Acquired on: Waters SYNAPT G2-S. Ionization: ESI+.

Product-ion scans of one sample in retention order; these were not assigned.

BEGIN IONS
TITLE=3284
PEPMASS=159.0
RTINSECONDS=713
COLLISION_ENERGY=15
56.2 60
63.0 26
70.6 29
76.9 53
77.0 34
79.0 45
82.8 26
89.0 35
89.0 36
101.0 34
106.4 69
107.5 72
108.1 45
111.0 72
113.0 66
113.8 29
114.0 43
117.0 31
117.0 100
120.0 38
129.0 28
141.0 95
147.0 34
149.0 41
END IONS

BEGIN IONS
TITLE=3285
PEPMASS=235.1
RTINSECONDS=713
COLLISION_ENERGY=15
68.0 14
79.0 17
79.1 14
118.0 8
129.6 15
138.9 100
139.9 10
140.9 8
144.1 9
146.9 7
152.1 10
159.0 17
165.0 27
167.9 18
177.0 7
183.0 21
195.0 14
195.0 13
197.1 26
202.1 26
218.0 14
219.0 13
227.6 21
229.7 8
230.8 19
235.1 19
235.1 5
END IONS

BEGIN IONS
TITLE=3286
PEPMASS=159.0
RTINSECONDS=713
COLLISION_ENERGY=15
71.1 18
85.0 22
86.0 12
87.0 36
87.0 20
101.0 11
101.0 33
103.0 7
103.0 12
104.0 24
105.0 14
113.0 18
113.1 14
117.0 100
117.0 19
129.0 21
142.0 24
159.0 11
END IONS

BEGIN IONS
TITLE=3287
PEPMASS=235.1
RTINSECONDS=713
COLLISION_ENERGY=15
68.3 20
87.0 10
101.0 25
113.0 9
120.3 9
120.9 8
121.9 16
123.0 26
125.0 10
133.3 21
134.0 14
138.9 100
149.0 8
157.0 7
195.0 41
196.0 8
197.0 7
202.1 14
206.1 18
207.9 12
209.0 9
209.1 11
235.1 62
END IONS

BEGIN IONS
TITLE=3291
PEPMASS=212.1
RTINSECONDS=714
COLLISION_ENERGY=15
59.2 32
66.2 18
66.2 18
79.0 37
83.7 23
96.1 31
101.4 29
107.1 28
112.1 20
124.8 17
128.0 47
131.0 50
135.0 18
140.1 17
140.6 100
148.2 27
155.2 15
162.4 24
167.0 14
168.9 17
169.3 19
176.4 15
184.4 34
186.6 20
187.1 19
204.4 21
204.4 27
212.1 58
END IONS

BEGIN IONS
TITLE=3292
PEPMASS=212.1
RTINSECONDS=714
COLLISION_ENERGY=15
79.0 23
81.0 24
95.7 61
105.0 41
109.7 18
124.4 34
125.6 57
134.0 19
138.1 23
138.9 29
148.1 34
159.9 33
164.6 33
167.6 27
176.1 49
178.4 100
194.1 37
201.2 19
207.2 23
END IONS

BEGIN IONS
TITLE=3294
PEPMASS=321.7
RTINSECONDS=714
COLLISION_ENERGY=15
79.1 29
82.7 34
96.2 100
97.1 77
97.7 32
98.6 40
111.1 60
112.1 52
113.1 41
121.6 62
123.1 73
123.3 43
130.3 29
138.6 28
168.1 34
194.4 30
213.5 33
216.2 29
233.3 38
239.1 37
244.1 28
253.0 48
278.1 57
279.3 35
281.1 77
307.2 43
307.2 27
313.7 70
END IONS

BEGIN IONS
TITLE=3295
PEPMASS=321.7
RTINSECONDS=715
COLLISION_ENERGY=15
68.1 24
70.1 28
83.1 31
87.1 38
90.5 65
97.1 34
104.1 45
109.8 39
111.1 33
112.1 91
114.1 35
126.1 36
137.2 39
161.0 27
179.7 46
190.7 25
192.5 27
194.3 28
199.2 29
202.0 38
229.7 80
238.1 100
247.0 45
278.1 31
289.1 27
305.7 25
307.8 35
322.1 76
END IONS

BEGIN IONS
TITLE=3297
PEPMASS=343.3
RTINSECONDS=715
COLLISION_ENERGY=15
52.7 28
72.8 65
76.1 52
76.3 32
130.1 66
134.1 31
136.1 27
156.1 53
164.1 44
167.1 27
179.2 50
200.6 33
208.1 35
218.6 58
218.9 36
226.2 26
238.1 27
240.7 39
245.3 27
267.2 28
281.1 86
291.1 100
307.1 82
307.7 35
310.5 32
328.2 28
328.4 34
332.9 31
END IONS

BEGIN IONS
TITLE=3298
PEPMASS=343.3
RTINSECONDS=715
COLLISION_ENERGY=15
79.0 43
82.1 30
86.1 32
87.1 28
87.1 58
97.1 36
109.5 27
114.1 22
143.5 30
151.6 44
156.1 67
160.0 23
163.1 40
181.0 76
188.1 57
199.2 72
205.9 100
236.3 40
238.1 32
252.4 26
259.2 28
259.3 56
283.8 55
298.4 35
314.2 48
321.7 58
328.2 50
329.8 75
END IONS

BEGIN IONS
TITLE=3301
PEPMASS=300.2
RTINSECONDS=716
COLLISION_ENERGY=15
50.6 55
77.8 62
86.4 35
88.2 34
106.1 38
106.7 89
107.0 75
117.1 34
122.8 31
130.1 35
137.0 33
137.4 62
156.1 34
156.4 47
157.3 44
157.6 58
167.5 34
216.2 47
237.0 35
238.1 53
238.1 100
240.2 48
256.6 39
262.0 45
270.0 72
270.2 58
273.4 50
292.2 62
END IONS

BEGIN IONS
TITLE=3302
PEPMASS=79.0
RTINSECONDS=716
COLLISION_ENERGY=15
53.4 100
END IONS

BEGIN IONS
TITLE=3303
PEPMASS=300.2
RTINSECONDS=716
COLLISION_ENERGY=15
66.8 53
74.1 63
77.6 31
82.1 90
97.1 70
104.9 49
113.1 52
127.1 37
130.1 22
130.1 19
134.5 59
141.0 30
143.1 55
176.9 22
182.1 81
184.9 38
199.2 56
217.9 33
221.1 19
223.2 48
239.2 37
242.1 23
256.1 19
268.7 100
281.1 22
282.1 49
285.8 51
295.1 67
END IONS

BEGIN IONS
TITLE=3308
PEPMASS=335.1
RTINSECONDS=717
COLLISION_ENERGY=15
57.8 13
79.0 8
79.5 8
97.1 8
123.0 12
127.5 8
138.9 100
139.9 8
149.0 15
149.3 10
154.1 8
157.0 14
159.0 13
163.0 19
165.0 9
173.0 8
191.0 8
195.0 10
202.0 10
219.0 22
220.0 14
249.3 12
261.1 15
262.1 12
294.0 8
311.6 10
321.1 16
322.7 13
END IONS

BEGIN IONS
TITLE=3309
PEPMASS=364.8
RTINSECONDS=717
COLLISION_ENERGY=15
84.1 31
90.1 37
90.7 24
98.1 38
110.8 26
111.1 25
112.1 26
113.1 100
138.9 35
151.1 55
161.2 28
174.5 30
175.7 23
183.9 26
202.1 25
210.0 28
214.3 25
238.1 23
262.1 26
266.1 38
274.0 36
279.1 83
279.1 64
283.2 22
283.3 26
307.2 22
316.3 29
356.3 59
END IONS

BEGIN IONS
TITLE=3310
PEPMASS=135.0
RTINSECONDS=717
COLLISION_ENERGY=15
77.1 68
79.6 77
106.0 100
END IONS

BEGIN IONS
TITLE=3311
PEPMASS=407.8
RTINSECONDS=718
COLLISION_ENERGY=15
83.1 21
84.1 21
85.1 17
87.1 17
113.1 100
127.4 39
156.1 73
160.0 26
177.1 22
199.2 20
223.1 71
245.1 26
258.2 32
269.1 17
279.1 19
281.1 18
307.2 30
308.2 35
337.8 28
346.1 18
368.2 17
373.2 21
391.0 27
393.2 39
393.3 24
393.7 36
407.8 20
408.2 17
END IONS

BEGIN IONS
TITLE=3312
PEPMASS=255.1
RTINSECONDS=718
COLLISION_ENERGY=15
70.1 9
84.1 9
84.9 17
87.1 9
97.1 10
100.1 22
107.8 9
113.1 8
120.9 13
134.9 15
138.9 11
139.3 6
144.5 10
147.2 13
156.1 9
157.0 10
159.0 10
162.0 14
173.2 8
199.2 7
202.1 49
207.1 21
221.1 18
221.1 18
238.1 100
240.1 7
255.1 11
END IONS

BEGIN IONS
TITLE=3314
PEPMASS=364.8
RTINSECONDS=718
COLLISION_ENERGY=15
70.1 60
81.1 42
82.1 97
85.1 53
86.1 29
97.1 44
112.1 53
113.1 100
127.1 29
127.1 28
128.1 45
138.9 42
149.1 36
155.1 47
156.1 97
163.0 37
166.8 38
172.1 41
182.2 36
202.1 37
211.6 38
213.1 47
238.1 41
255.1 28
288.1 68
300.3 35
334.8 86
343.3 36
END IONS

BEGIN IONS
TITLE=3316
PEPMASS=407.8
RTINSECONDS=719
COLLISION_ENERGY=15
84.1 36
85.1 26
87.1 26
112.0 29
113.1 38
115.1 39
125.1 30
169.4 22
191.9 24
197.0 23
201.0 20
202.1 100
264.9 22
280.1 27
281.1 23
309.7 20
318.2 28
318.4 24
324.2 20
328.3 56
342.3 24
346.3 28
374.1 32
375.1 32
377.5 50
381.8 31
390.8 80
407.8 73
END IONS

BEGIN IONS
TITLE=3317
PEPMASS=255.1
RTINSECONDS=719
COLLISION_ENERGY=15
70.1 21
80.0 17
100.1 19
120.9 18
121.2 13
125.1 8
133.0 14
138.9 7
148.1 15
158.1 7
159.0 16
160.1 7
167.1 7
174.1 20
174.1 7
178.1 16
195.0 19
202.1 29
203.1 20
220.1 13
238.1 100
255.1 17
255.1 16
255.2 14
END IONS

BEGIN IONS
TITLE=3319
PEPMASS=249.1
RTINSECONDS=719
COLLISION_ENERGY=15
53.3 15
54.3 64
56.2 34
70.2 17
74.4 25
75.9 17
79.0 20
85.2 33
97.4 33
107.9 16
113.0 33
131.1 20
145.9 17
156.1 23
156.6 17
163.7 22
170.0 34
180.5 14
186.2 100
192.2 13
192.3 58
201.8 17
205.6 22
214.0 13
236.6 41
239.6 43
241.6 24
249.1 34
END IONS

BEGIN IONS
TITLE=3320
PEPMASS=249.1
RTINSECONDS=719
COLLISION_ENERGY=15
86.1 65
96.1 44
113.1 61
118.1 100
151.1 52
186.2 44
236.2 82
249.1 79
END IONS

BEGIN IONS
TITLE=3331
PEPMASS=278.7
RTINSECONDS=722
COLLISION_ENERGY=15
50.7 52
63.6 54
86.8 38
89.1 89
92.7 84
113.1 84
126.1 52
127.6 41
133.5 34
138.9 67
143.1 36
149.0 48
152.9 47
169.0 63
180.9 35
183.8 57
186.1 89
188.7 100
191.9 33
196.5 32
197.9 37
199.2 52
233.5 76
244.1 40
249.4 36
254.9 33
257.4 37
262.2 44
END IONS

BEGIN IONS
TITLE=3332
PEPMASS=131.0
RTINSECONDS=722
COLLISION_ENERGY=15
59.6 100
104.9 46
106.1 55
END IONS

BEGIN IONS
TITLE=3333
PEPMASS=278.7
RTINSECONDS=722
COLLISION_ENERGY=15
69.4 53
79.0 45
83.1 36
99.1 27
113.1 42
123.0 36
126.1 32
130.1 22
138.9 100
153.1 27
157.0 22
159.0 20
159.1 27
172.3 21
179.5 29
180.9 33
181.1 62
182.4 18
195.1 19
201.0 61
205.6 45
209.1 22
219.0 24
253.4 20
262.1 22
270.2 32
276.3 32
279.1 22
END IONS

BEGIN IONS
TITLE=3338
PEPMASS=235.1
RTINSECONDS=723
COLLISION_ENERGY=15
68.3 94
79.1 26
88.1 39
90.4 22
101.4 16
113.1 100
120.9 18
127.0 85
138.9 73
139.9 17
141.2 20
143.1 20
147.2 42
154.9 22
157.0 15
165.0 20
173.2 20
195.0 60
201.0 20
202.1 35
219.0 32
235.1 21
END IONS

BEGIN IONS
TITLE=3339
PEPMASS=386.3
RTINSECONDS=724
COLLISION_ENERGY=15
92.7 50
97.1 36
98.3 19
113.1 100
121.1 15
130.1 29
150.1 25
157.0 20
161.1 22
164.1 22
173.4 18
190.1 17
199.2 15
200.2 20
202.1 31
205.1 18
216.2 27
238.1 16
262.1 30
275.0 27
281.1 16
300.9 23
303.4 16
332.2 18
336.1 16
344.3 18
345.3 54
371.2 19
END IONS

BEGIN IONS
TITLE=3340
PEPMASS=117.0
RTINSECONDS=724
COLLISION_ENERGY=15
66.3 31
96.0 100
END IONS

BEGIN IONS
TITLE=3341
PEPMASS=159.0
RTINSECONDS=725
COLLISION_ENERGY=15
63.0 14
79.0 25
80.0 20
89.0 15
100.0 21
103.0 28
103.0 15
105.0 18
115.0 41
129.0 100
131.0 17
135.0 17
141.0 63
142.0 15
145.1 35
159.0 17
END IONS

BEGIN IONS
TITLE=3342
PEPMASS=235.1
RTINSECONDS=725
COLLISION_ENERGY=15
79.0 63
79.5 17
80.0 22
87.1 18
111.1 25
112.1 30
113.1 63
125.1 17
138.9 100
138.9 96
141.3 29
142.5 25
148.2 18
151.1 25
158.0 53
158.1 23
159.0 20
159.0 75
166.9 24
174.0 24
175.0 21
191.6 61
195.0 27
201.1 39
213.1 21
226.2 51
227.1 27
235.1 31
END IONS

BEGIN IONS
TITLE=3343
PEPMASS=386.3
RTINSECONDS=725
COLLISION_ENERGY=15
99.1 21
111.1 36
112.1 16
113.1 100
130.1 18
135.0 18
152.1 16
154.1 36
156.1 31
199.2 24
199.7 28
202.1 18
221.2 23
239.1 20
251.7 20
253.6 17
265.7 41
276.3 42
276.9 18
302.3 29
304.7 36
307.1 28
307.2 26
334.7 19
341.8 18
382.6 25
386.3 46
386.3 36
END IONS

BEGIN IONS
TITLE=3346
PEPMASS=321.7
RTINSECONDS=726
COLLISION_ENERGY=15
70.1 28
97.1 100
99.9 30
110.1 24
113.1 41
119.9 24
129.4 55
131.0 22
156.1 20
168.1 23
178.9 21
186.2 29
187.0 37
197.0 21
200.2 34
202.1 35
211.5 27
223.6 29
227.4 25
228.7 19
232.2 29
246.1 31
248.8 31
258.5 20
274.8 27
290.1 23
307.2 24
309.1 20
END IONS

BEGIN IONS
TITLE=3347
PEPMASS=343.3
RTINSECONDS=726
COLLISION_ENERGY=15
67.3 23
70.1 25
97.1 23
113.1 53
120.7 23
135.1 55
136.1 44
139.1 28
156.1 25
156.2 26
178.2 38
182.2 29
212.1 25
238.1 64
242.2 28
259.3 39
269.6 35
281.1 41
283.1 35
283.2 56
284.2 32
286.1 24
287.7 32
306.8 26
307.1 33
316.1 28
338.2 49
343.3 100
END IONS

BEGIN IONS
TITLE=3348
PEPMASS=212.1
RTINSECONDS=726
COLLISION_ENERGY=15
74.1 38
79.0 100
81.0 27
92.1 40
97.1 33
116.6 35
119.7 54
120.3 36
123.0 27
135.0 38
138.9 36
168.0 71
176.1 58
180.7 33
END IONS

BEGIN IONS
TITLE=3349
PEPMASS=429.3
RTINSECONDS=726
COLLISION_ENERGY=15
72.1 60
82.1 62
113.1 100
122.5 29
130.1 39
132.0 54
141.0 55
164.1 37
190.2 40
198.2 46
216.2 32
224.3 66
229.2 59
242.2 73
243.9 38
261.0 53
261.0 40
281.1 93
299.0 39
300.2 32
307.2 34
358.1 34
361.6 51
391.0 67
399.4 30
429.1 42
429.2 41
429.4 63
END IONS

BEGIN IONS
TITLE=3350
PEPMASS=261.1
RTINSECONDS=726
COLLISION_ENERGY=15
79.1 29
85.1 41
106.1 22
128.0 31
135.6 31
138.9 57
146.1 34
148.0 40
158.1 37
158.8 42
163.0 43
164.1 25
165.6 40
172.0 45
177.0 52
178.0 54
186.0 48
186.1 54
202.1 45
227.1 100
231.1 37
238.7 32
242.8 52
END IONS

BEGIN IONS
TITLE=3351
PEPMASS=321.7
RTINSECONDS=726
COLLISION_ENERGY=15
84.1 40
86.1 21
87.1 44
97.1 52
98.1 26
100.1 56
110.1 25
111.1 23
113.1 22
114.1 35
130.1 24
141.0 22
156.1 64
174.2 28
186.2 36
199.2 22
202.1 38
206.7 24
242.1 22
243.2 52
257.2 29
271.1 28
281.1 31
307.2 100
307.2 45
308.1 35
308.2 54
308.4 23
END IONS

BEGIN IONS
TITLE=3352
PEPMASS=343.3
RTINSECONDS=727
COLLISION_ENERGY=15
84.1 85
98.1 49
111.1 61
125.1 37
126.1 42
127.1 71
128.1 66
130.1 92
136.1 61
138.1 46
139.1 39
156.1 67
158.0 100
162.6 48
165.1 53
170.1 59
200.9 75
202.1 51
207.5 44
216.2 47
240.1 73
240.2 44
270.1 42
279.9 39
285.1 44
298.2 48
319.3 35
329.2 56
END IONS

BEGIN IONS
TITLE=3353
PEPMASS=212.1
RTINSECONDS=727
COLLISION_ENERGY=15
71.0 48
74.1 54
79.0 100
79.0 38
79.1 33
103.0 30
123.0 75
125.1 40
127.6 78
157.0 61
159.0 45
168.1 22
174.0 32
182.1 27
194.1 25
197.1 78
END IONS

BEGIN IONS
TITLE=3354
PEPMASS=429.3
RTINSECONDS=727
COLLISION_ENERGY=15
112.1 29
114.1 25
128.1 26
147.6 27
151.1 39
165.1 26
200.9 31
203.1 43
216.2 36
219.1 29
221.2 33
222.0 26
244.1 25
261.0 100
280.1 42
290.1 47
307.2 45
346.2 31
362.8 35
376.1 31
377.8 26
379.8 59
389.3 71
391.0 34
392.0 65
429.3 38
429.3 57
429.3 44
END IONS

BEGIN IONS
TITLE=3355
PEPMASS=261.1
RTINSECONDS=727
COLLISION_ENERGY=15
69.0 28
79.0 28
81.0 53
104.9 100
105.9 33
123.0 18
125.1 27
141.0 21
158.1 22
161.0 31
163.0 17
170.8 30
189.0 48
191.0 29
201.0 18
201.0 17
228.1 26
237.1 34
END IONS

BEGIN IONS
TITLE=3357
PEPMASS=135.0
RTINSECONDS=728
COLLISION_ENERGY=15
52.3 74
53.4 63
56.3 74
57.5 48
58.0 29
59.7 31
60.3 29
70.7 34
76.3 24
79.0 27
80.8 48
83.4 77
93.0 24
96.4 100
103.2 79
105.0 50
123.8 42
125.1 44
END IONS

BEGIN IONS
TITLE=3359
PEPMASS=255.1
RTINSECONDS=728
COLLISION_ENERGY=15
60.2 19
80.0 21
100.1 21
101.1 28
123.0 25
130.1 15
131.0 20
137.5 18
138.9 100
139.9 17
140.9 16
148.0 25
156.1 19
157.0 23
157.6 39
158.1 23
159.0 29
166.1 36
178.1 17
193.0 20
200.6 23
202.1 51
208.2 20
217.1 17
237.1 27
238.1 31
238.1 86
247.0 22
END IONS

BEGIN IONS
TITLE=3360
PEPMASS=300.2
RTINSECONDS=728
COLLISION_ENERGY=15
70.1 46
79.0 48
85.1 50
92.1 55
97.1 71
100.1 93
113.1 73
117.0 66
141.0 52
154.0 50
173.2 82
177.0 66
178.0 45
179.1 70
200.6 46
200.9 70
202.1 57
206.6 73
212.2 75
219.0 46
223.9 57
230.2 80
238.1 88
241.2 45
244.1 61
245.1 100
275.3 46
298.2 46
END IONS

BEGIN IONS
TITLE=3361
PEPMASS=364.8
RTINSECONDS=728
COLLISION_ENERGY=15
79.0 40
84.1 42
84.1 27
85.1 20
86.0 28
113.1 100
128.1 87
130.1 37
138.9 27
147.2 35
156.1 44
168.1 35
174.2 26
202.1 38
219.0 21
238.1 39
281.1 26
289.2 43
307.2 42
307.2 21
321.8 17
322.8 57
329.8 32
340.2 21
342.7 30
351.2 33
364.8 38
365.2 45
END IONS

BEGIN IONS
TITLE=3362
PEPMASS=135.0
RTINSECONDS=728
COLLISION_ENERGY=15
67.0 25
79.0 53
110.1 100
135.0 39
END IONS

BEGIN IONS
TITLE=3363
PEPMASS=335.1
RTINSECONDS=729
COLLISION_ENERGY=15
79.0 18
81.1 14
113.1 13
123.0 17
138.9 100
140.9 29
145.6 14
157.0 14
159.0 33
166.0 10
173.0 14
175.0 17
177.0 13
179.0 9
188.0 11
191.0 26
194.9 9
201.0 9
201.0 35
202.9 10
205.0 14
205.0 17
217.0 8
219.0 31
221.0 14
261.1 32
262.1 14
263.1 11
END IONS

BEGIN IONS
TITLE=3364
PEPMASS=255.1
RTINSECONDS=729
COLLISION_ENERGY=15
79.0 24
99.1 10
100.1 30
109.8 7
113.1 7
134.9 13
138.9 13
138.9 26
140.6 17
140.9 6
143.0 6
156.8 9
157.0 24
158.1 6
159.0 14
159.1 6
160.0 18
173.2 10
176.1 14
195.4 8
201.0 8
201.1 6
202.1 100
235.2 6
238.1 29
239.1 11
240.1 6
247.4 9
END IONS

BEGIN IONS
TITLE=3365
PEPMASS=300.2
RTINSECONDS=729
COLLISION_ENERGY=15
58.3 17
59.0 26
69.1 27
71.1 31
81.1 16
111.6 22
113.1 100
114.1 37
123.1 27
130.1 42
159.8 18
164.0 18
173.2 35
177.7 47
184.1 18
191.0 35
202.1 22
213.1 23
227.9 39
229.7 43
239.1 22
240.2 51
281.1 20
281.1 17
283.1 17
285.3 22
286.2 25
300.3 28
END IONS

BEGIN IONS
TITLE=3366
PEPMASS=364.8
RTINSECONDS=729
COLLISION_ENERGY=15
68.1 47
85.1 26
100.1 100
111.1 25
113.1 95
113.1 58
118.1 50
124.0 63
139.0 25
151.1 25
156.1 83
157.1 21
185.6 34
202.1 27
238.1 92
244.5 59
256.2 48
279.1 21
281.1 28
283.1 27
283.3 26
302.1 26
307.2 58
330.2 38
342.9 37
346.3 21
362.5 25
365.2 28
END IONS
